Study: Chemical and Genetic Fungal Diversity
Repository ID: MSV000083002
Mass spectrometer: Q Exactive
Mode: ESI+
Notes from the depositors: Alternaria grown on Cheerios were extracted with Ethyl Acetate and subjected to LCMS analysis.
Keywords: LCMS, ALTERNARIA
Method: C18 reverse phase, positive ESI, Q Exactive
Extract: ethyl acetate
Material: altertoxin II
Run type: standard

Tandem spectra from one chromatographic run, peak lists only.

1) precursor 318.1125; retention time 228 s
313.107,29
295.096,166
291.095,22
290.091,300
278.050,148
277.086,23
277.051,42
273.084,58
272.081,1000
254.069,87
236.059,38
229.075,26
195.029,19
163.073,31

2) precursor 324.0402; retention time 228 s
301.024,260
300.103,87
281.993,122
272.080,96
258.978,200
258.092,191
241.970,54
240.967,1000
239.959,60
230.982,115
226.951,323
212.972,193
196.977,58
62.060,50

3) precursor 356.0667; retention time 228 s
329.074,119
328.072,1000
310.060,29
295.025,44
272.009,449
270.999,39
258.978,45
255.002,54
253.998,834
240.967,196
235.988,128
230.983,80
226.951,199
212.972,133

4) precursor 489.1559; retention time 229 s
489.155,48
449.132,112
448.129,734
420.179,123
393.069,115
392.066,1000
391.058,142
374.056,54
350.056,43
345.017,99
336.004,180
334.996,35
278.982,31
89.060,42

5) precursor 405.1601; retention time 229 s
405.160,1000
387.214,33
363.112,26
362.106,19
349.098,37
348.089,23

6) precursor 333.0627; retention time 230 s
333.063,1000
311.068,117
293.058,436
291.064,31
288.052,292
286.059,26
270.066,50
270.042,232
268.047,22
252.031,22
198.113,46
163.073,33
158.974,43
149.060,57

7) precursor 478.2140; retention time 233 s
460.278,56
459.274,91
442.265,105
441.263,232
424.255,53
423.253,142
420.178,90
419.176,1000
405.241,63
123.080,18
113.060,20
109.065,19
97.065,18
85.065,19

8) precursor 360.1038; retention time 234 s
360.103,80
337.088,331
320.079,69
319.077,505
301.065,60
296.061,96
295.098,53
290.091,88
279.052,110
278.050,1000
273.083,54
272.081,265
177.088,63
74.097,63

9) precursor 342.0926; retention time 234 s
342.092,102
320.079,81
319.077,571
318.081,33
302.069,12
301.066,114
297.062,13
296.061,88
279.052,116
278.050,1000
277.054,49
260.038,18
250.055,14
166.982,39

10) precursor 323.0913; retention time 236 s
300.074,74
299.090,45
295.096,134
294.084,82
290.091,322
282.065,152
277.079,60
276.073,263
273.084,55
272.081,1000
258.063,35
254.070,99
236.058,41
229.075,26

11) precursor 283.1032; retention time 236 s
283.103,264
278.098,34
273.084,84
272.081,268
261.091,26
260.087,447
259.095,38
254.069,35
243.080,62
242.076,1000
208.131,37
177.089,74
133.086,24
89.060,45

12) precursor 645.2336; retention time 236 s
449.132,134
448.129,1000
419.090,17
393.069,110
392.066,960
391.063,12
374.056,45
350.056,26
345.016,65
337.007,17
336.004,158
334.996,21
280.050,12
278.982,20

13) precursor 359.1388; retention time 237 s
337.088,40
319.077,62
318.112,43
313.107,38
296.100,23
295.096,253
291.094,20
290.091,307
278.050,107
277.086,43
273.084,72
272.081,1000
254.070,97
236.058,25

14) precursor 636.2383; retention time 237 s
636.239,1000
472.132,27
458.147,87
457.145,582
456.150,46
442.085,61
440.137,22
439.134,126
419.175,16
401.081,18
278.050,117
180.102,46
138.091,21
124.039,28

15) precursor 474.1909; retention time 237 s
474.192,49
451.175,90
434.167,132
433.164,1000
432.131,27
431.129,30
295.097,77
290.091,234
278.051,26
273.084,57
272.081,804
254.070,107
236.058,37
229.075,30

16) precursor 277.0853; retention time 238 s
277.086,26
273.084,68
272.081,1000
254.070,122
247.086,22
236.058,40
235.988,77
235.133,20
230.983,19
229.075,79
226.951,58
212.972,40
211.064,47
203.106,22

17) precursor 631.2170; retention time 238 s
451.176,57
448.129,473
435.116,104
434.169,162
434.114,1000
433.164,533
393.069,61
392.066,547
379.054,81
378.051,844
345.016,81
336.004,123
290.091,101
272.081,360

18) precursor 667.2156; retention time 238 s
667.216,123
470.111,23
449.132,133
448.129,1000
419.090,18
393.069,85
392.066,861
374.056,29
350.055,18
345.017,44
336.004,124
334.996,18
278.982,16
163.024,138

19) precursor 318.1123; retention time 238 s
313.107,14
295.096,106
291.094,20
290.091,287
277.085,22
273.084,71
272.081,1000
254.070,133
236.058,38
229.075,25
211.064,20

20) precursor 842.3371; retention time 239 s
449.132,158
448.129,1000
447.135,11
419.091,11
393.070,87
392.066,659
391.059,12
374.055,21
350.056,11
345.016,23
336.004,69
334.996,13

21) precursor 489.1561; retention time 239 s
449.132,137
448.129,823
419.090,22
393.069,116
392.066,1000
391.058,46
374.056,54
350.055,41
345.016,98
336.004,197
334.995,34
293.993,20
278.982,32
180.102,19

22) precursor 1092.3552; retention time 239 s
449.132,120
448.129,1000
446.134,18
419.090,16
393.069,81
392.066,858
391.067,12
390.070,16
374.056,41
350.055,22
345.016,56
336.004,135
334.996,20
278.982,18

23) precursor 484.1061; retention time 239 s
457.144,23
449.132,96
448.129,744
393.069,104
392.066,1000
391.058,24
390.070,21
374.055,54
350.055,36
345.016,91
336.004,176
334.995,32
278.983,29
180.101,20

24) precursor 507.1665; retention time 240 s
489.158,24
449.132,101
448.129,865
419.089,20
393.069,94
392.066,1000
391.057,42
374.056,49
363.027,14
350.056,26
345.016,80
336.003,166
334.996,28
278.982,19

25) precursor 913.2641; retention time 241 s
717.157,121
716.155,655
698.143,46
674.144,143
539.077,75
521.066,44
449.132,122
448.129,1000
447.121,73
419.174,83
393.069,96
392.066,931
345.016,59
336.004,142

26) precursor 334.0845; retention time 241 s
334.085,113
312.072,24
311.069,252
294.061,98
293.058,1000
289.056,57
288.053,735
271.045,51
270.042,619
252.031,64
224.037,16
176.984,37
158.974,86

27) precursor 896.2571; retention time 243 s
449.132,146
448.129,1000
446.135,15
419.175,23
419.090,16
393.069,100
392.066,836
390.069,11
374.055,38
350.055,19
345.016,46
336.004,134
334.997,20
278.983,13

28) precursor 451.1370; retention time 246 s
451.136,174
395.073,202
394.071,1000
393.069,251
392.064,25
376.061,51
352.060,44
347.021,91
346.019,41
339.010,36
338.008,187
337.006,110
336.001,34
280.987,31

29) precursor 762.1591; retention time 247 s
717.159,223
716.156,1000
698.145,73
675.147,63
674.145,265
565.056,343
539.078,159
537.063,68
521.066,110
513.060,68
448.129,238
447.122,101
419.128,83
392.066,278

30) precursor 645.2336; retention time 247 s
449.132,135
448.129,1000
447.137,11
419.090,20
393.069,92
392.066,941
391.066,13
374.056,41
363.027,14
350.055,27
345.016,56
336.004,153
334.996,21
278.982,21

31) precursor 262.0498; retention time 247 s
262.051,24
258.006,17
239.034,144
238.930,15
234.029,144
221.023,74
219.174,13
217.021,32
216.018,1000
205.122,32
198.007,327
179.996,39
81.070,13
57.070,62

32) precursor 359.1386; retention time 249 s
337.088,248
322.037,49
319.076,349
301.065,53
296.061,66
295.096,305
290.091,361
278.050,601
277.054,121
276.055,56
273.084,102
272.081,1000
254.069,107
238.016,220

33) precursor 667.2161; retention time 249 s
667.215,142
471.117,18
470.111,25
449.132,135
448.129,1000
419.089,19
393.069,99
392.066,910
374.055,27
350.056,19
345.017,47
336.004,135
334.996,20
163.024,139

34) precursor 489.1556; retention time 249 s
449.132,112
448.129,764
419.091,21
393.069,107
392.066,1000
391.058,49
374.056,54
350.056,41
345.017,97
336.004,186
334.996,35
280.050,16
278.982,28
180.102,16

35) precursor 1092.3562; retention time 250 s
449.131,128
448.128,1000
446.133,17
419.089,16
393.069,95
392.066,884
391.067,13
390.071,16
374.055,40
350.055,21
345.016,62
336.003,145
334.995,21
278.982,18

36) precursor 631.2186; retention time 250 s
600.058,38
449.132,69
448.129,460
435.116,123
434.113,1000
393.069,58
392.066,514
379.053,69
378.050,754
360.040,43
345.016,76
336.041,29
336.003,96
207.099,36

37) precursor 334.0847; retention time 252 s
334.085,153
312.071,23
311.069,250
294.061,89
293.058,1000
289.056,48
288.053,696
271.045,43
270.042,601
252.031,69
224.037,17
213.979,18
176.984,40
158.974,86

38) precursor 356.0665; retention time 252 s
329.074,101
328.071,1000
295.025,60
272.009,543
255.001,64
254.102,78
253.998,957
240.967,215
236.092,53
235.988,126
230.982,82
226.951,216
212.972,160
211.097,50

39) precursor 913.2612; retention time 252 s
717.158,135
716.155,644
698.144,40
674.144,131
539.077,80
521.066,48
449.132,144
448.129,1000
447.122,82
393.069,105
392.066,966
374.056,43
345.016,59
336.004,150

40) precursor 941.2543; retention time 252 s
449.132,135
448.129,1000
447.128,18
419.089,17
393.069,95
392.066,839
391.062,11
374.056,35
350.056,21
345.016,52
337.007,11
336.004,132
334.996,20
278.982,15

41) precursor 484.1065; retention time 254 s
480.155,32
449.132,104
448.129,765
393.069,116
392.066,1000
391.063,27
390.069,29
374.056,52
358.903,27
350.055,29
345.017,85
336.004,170
278.982,24
240.967,44

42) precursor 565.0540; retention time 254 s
565.057,1000
539.075,35
537.062,50
521.067,45
513.062,83
508.995,51
490.986,51
481.001,52
448.128,96
435.977,39
419.128,36
392.066,111
391.059,32
387.978,74

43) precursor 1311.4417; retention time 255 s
668.219,105
667.215,580
470.111,22
449.132,120
448.129,1000
446.133,23
419.089,16
393.069,93
392.066,849
390.071,20
374.056,25
345.016,28
336.004,88
163.024,80

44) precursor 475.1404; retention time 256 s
457.258,104
439.250,79
435.116,150
434.169,194
434.114,1000
433.164,482
392.066,150
379.053,106
378.051,993
345.018,91
336.004,74
290.091,165
273.083,75
272.081,501

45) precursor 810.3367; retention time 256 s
613.232,123
596.227,166
595.222,830
577.212,270
449.132,158
448.129,1000
437.165,85
393.071,109
392.068,998
391.071,475
336.004,117
335.009,144
307.014,214
186.140,147

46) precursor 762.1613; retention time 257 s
717.158,247
716.156,1000
698.145,66
675.148,55
674.144,244
566.058,54
565.056,362
539.078,180
537.061,80
521.067,121
448.129,226
447.121,108
419.127,90
392.066,255

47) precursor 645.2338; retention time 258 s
449.132,127
448.129,1000
419.090,15
393.069,104
392.066,944
374.056,48
363.027,13
350.056,24
345.017,65
337.007,14
336.004,154
334.996,23
280.049,13
278.983,18

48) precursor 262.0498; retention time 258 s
262.050,19
239.034,153
234.029,158
221.023,82
217.022,31
216.018,1000
205.122,30
198.007,297
179.996,41
57.070,69

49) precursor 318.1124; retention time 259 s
318.113,15
313.107,18
296.099,13
295.096,160
291.094,17
290.091,308
278.050,15
277.085,30
273.084,59
272.081,1000
254.070,116
236.058,35
229.075,30
211.064,18

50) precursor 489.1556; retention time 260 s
449.132,120
448.129,800
419.090,22
393.069,114
392.066,1000
391.058,49
374.056,57
350.055,37
345.016,98
337.006,16
336.004,194
334.996,36
293.993,18
278.982,34

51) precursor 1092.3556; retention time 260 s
449.131,118
448.128,1000
446.133,15
419.090,20
393.069,92
392.066,890
391.069,13
390.071,17
374.056,41
350.055,26
345.016,63
336.004,154
334.995,22
278.982,19

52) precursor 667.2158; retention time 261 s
667.215,129
471.118,13
470.110,19
449.132,130
448.129,1000
419.091,15
393.069,97
392.066,879
374.056,33
350.055,18
345.016,48
336.004,122
334.994,15
163.024,134

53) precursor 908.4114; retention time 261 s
694.297,92
693.294,416
675.284,224
645.274,121
636.260,162
619.255,86
618.250,378
449.132,185
448.128,1000
443.278,103
407.258,125
393.069,125
392.066,768
336.003,80

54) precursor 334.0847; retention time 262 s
334.085,170
311.069,262
294.061,111
293.993,27
293.058,1000
289.056,60
288.053,737
271.045,48
270.042,653
252.031,65
213.980,27
176.984,44
175.148,36
158.974,88

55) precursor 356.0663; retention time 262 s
329.074,111
328.071,1000
310.060,35
295.025,58
273.012,35
272.009,513
258.977,37
255.001,61
253.998,921
240.967,215
235.988,122
230.982,78
226.951,214
212.972,163

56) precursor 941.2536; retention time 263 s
449.132,143
448.129,1000
447.128,18
446.133,12
419.089,16
393.069,98
392.066,828
374.056,35
350.056,22
345.016,53
337.007,11
336.004,127
334.995,19
278.982,15

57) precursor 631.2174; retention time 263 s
449.132,72
448.129,462
435.116,142
434.113,1000
393.069,65
392.066,517
379.054,74
378.051,748
374.055,28
360.040,41
345.017,81
336.004,107
334.996,32
278.983,26

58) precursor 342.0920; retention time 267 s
342.092,129
320.079,88
319.077,579
318.081,26
312.053,60
301.066,111
296.061,94
279.052,119
278.050,1000
277.054,57
222.005,38
187.148,34
166.982,48
139.039,26

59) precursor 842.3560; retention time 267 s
627.248,55
595.223,36
449.132,156
448.129,1000
440.098,32
439.092,47
430.144,68
393.068,88
392.066,745
374.056,32
349.061,78
345.015,32
336.004,93
292.997,38

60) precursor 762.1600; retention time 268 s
717.158,250
716.155,1000
698.145,56
675.147,54
674.145,238
566.058,59
565.056,336
539.078,155
537.062,70
521.067,99
448.129,207
447.121,94
419.127,81
392.066,239

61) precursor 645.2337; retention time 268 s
449.132,140
448.129,1000
419.090,19
393.069,95
392.066,920
391.062,12
374.056,42
350.055,26
345.017,60
337.007,13
336.004,146
334.996,21
280.050,12
278.982,21

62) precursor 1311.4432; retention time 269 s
668.219,110
667.215,611
470.111,22
449.132,122
448.129,1000
446.134,21
419.089,15
393.069,82
392.066,819
390.071,18
374.056,24
345.016,28
336.004,84
163.024,85

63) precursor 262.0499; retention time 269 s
239.034,161
234.028,141
230.047,33
221.023,88
217.022,36
216.018,1000
205.122,29
198.008,324
179.997,41
139.018,43
116.002,167
97.991,176
57.070,63
56.965,253

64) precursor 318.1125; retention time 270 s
318.112,15
313.107,21
296.099,13
295.096,157
291.095,21
290.091,298
278.050,15
277.086,29
273.084,69
272.081,1000
254.070,112
236.058,36
229.075,27
211.064,19

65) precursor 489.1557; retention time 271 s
449.132,104
448.129,739
419.090,22
393.069,105
392.066,1000
391.058,41
374.056,56
363.027,15
350.056,36
345.017,93
336.004,184
334.996,32
280.050,16
278.982,32

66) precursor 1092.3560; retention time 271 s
449.131,128
448.128,1000
446.133,17
419.090,19
393.069,99
392.066,925
390.071,17
374.055,44
363.027,14
350.055,27
345.016,68
336.003,162
334.995,22
278.982,21

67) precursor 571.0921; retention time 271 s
571.092,1000
554.085,80
553.082,416
543.098,34
515.030,68
498.023,141
497.019,854
496.011,50
455.008,34
391.998,59
303.065,69
230.982,49
226.951,64
212.972,55

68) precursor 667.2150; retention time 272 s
667.215,138
471.117,14
470.111,23
449.132,132
448.129,1000
419.089,14
393.069,95
392.066,876
374.056,38
350.056,23
345.016,47
336.004,121
334.995,16
163.024,126

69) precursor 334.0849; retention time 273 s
334.085,168
311.069,246
294.061,84
293.993,30
293.058,1000
292.990,32
289.056,54
288.053,684
271.045,45
270.042,607
252.031,68
213.980,35
176.984,38
158.974,84

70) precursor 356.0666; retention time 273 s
329.074,100
328.071,1000
310.060,34
295.025,64
273.012,37
272.009,549
258.977,38
255.001,59
253.998,909
240.967,214
235.988,117
230.982,76
226.951,198
212.972,135

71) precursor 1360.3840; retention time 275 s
1163.279,356
968.187,171
950.177,109
921.138,116
717.161,324
716.155,1000
715.156,101
698.144,107
674.144,335
539.078,207
521.067,113
448.129,363
447.122,82
392.066,425

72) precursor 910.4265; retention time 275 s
714.159,712
695.310,243
677.300,136
672.150,143
647.289,73
620.266,179
537.083,82
449.132,107
448.129,1000
446.134,493
409.274,77
392.066,869
390.071,473
336.004,103

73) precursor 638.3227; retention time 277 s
521.226,171
520.223,1000
505.198,190
488.196,190
467.184,695
341.127,199
323.118,671
309.101,382
308.094,479
298.110,177
291.092,161
281.058,151
278.084,189
270.079,508

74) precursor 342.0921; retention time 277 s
342.092,143
320.079,63
319.077,591
318.081,38
312.053,47
301.066,116
296.061,95
279.052,97
278.050,1000
277.054,66
230.983,21
222.005,59
212.972,21
166.982,42

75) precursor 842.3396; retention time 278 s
449.132,179
448.129,1000
419.090,20
393.069,98
392.067,751
374.055,27
345.017,34
336.004,72

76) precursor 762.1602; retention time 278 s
717.158,223
716.156,1000
698.145,64
675.147,53
674.145,226
566.059,64
565.056,356
539.078,151
537.063,68
521.067,102
448.129,227
447.121,88
419.127,77
392.066,217

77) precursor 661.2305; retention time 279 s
465.127,137
464.124,1000
449.131,122
448.129,782
446.113,96
408.061,90
392.067,631
390.050,196
379.059,110
370.118,593
365.043,123
336.004,88
314.056,101
296.045,158

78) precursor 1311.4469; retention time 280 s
668.219,92
667.215,584
471.118,15
470.111,24
449.132,117
448.129,1000
446.133,23
393.069,78
392.066,803
390.071,23
374.056,24
345.017,30
336.004,83
163.024,83

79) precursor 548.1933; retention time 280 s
548.192,395
530.181,187
449.132,292
448.129,696
393.069,239
392.066,729
351.086,169
333.076,261
307.060,544
305.081,223
289.050,322
263.070,360
237.055,216
198.113,1000

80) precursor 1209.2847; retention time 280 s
1163.279,86
968.185,68
717.161,107
716.156,127
674.144,50
566.059,153
565.056,1000
539.078,64
537.063,57
521.067,51
513.062,77
480.998,40
448.129,89
392.066,95

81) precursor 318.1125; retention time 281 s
318.112,14
313.107,19
301.086,45
295.096,147
291.094,20
290.091,301
283.076,15
277.086,30
273.084,60
272.081,1000
254.070,120
236.058,37
229.075,27
211.064,19

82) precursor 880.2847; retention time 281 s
449.132,141
448.129,1000
446.131,12
419.089,14
393.069,101
392.066,886
390.070,11
374.056,36
350.058,16
345.017,47
337.007,14
336.004,115
334.995,20
278.984,11

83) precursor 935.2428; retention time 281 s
739.140,221
738.137,1000
717.157,89
716.155,443
674.145,200
561.059,241
539.078,139
521.067,73
469.103,72
449.132,136
448.129,247
393.069,106
392.066,241
218.079,204

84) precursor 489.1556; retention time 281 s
449.132,120
448.129,741
419.090,21
393.069,120
392.066,1000
391.058,45
374.056,60
350.056,39
345.016,96
336.004,198
334.996,31
293.993,19
280.050,16
278.982,35

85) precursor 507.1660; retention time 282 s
489.156,25
449.132,111
448.129,974
419.090,19
393.069,97
392.066,1000
391.058,33
374.056,51
350.056,26
345.017,83
337.007,14
336.004,169
334.995,25
278.983,24

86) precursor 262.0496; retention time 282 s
262.050,26
257.044,14
239.995,13
239.034,179
234.029,137
221.023,87
217.021,33
216.018,1000
205.123,23
198.007,307
179.997,40
81.070,16
57.070,57

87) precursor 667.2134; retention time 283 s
667.216,129
471.117,14
470.110,20
449.132,127
448.129,1000
419.090,19
393.069,107
392.066,917
374.055,34
350.055,22
345.016,54
336.004,124
334.996,16
163.024,134

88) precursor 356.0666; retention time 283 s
329.074,96
328.071,1000
295.025,63
273.012,39
272.009,571
258.977,39
255.001,68
253.998,948
240.967,236
235.988,125
230.982,81
226.951,230
212.972,159
194.960,30

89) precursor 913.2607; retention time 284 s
717.158,126
716.155,657
698.143,40
674.144,132
539.077,66
521.066,43
449.132,122
448.129,1000
447.122,75
393.069,90
392.066,894
374.056,42
345.016,49
336.004,141

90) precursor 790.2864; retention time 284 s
489.155,16
449.132,164
448.129,1000
419.090,17
393.069,106
392.066,901
374.056,37
350.055,20
345.016,53
342.156,27
342.087,43
336.004,136
334.996,20
286.095,59

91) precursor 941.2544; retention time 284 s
449.132,138
448.129,1000
447.127,18
446.132,12
419.089,16
393.069,96
392.066,866
374.056,37
350.055,21
345.016,49
337.007,11
336.004,134
334.996,18
278.982,17
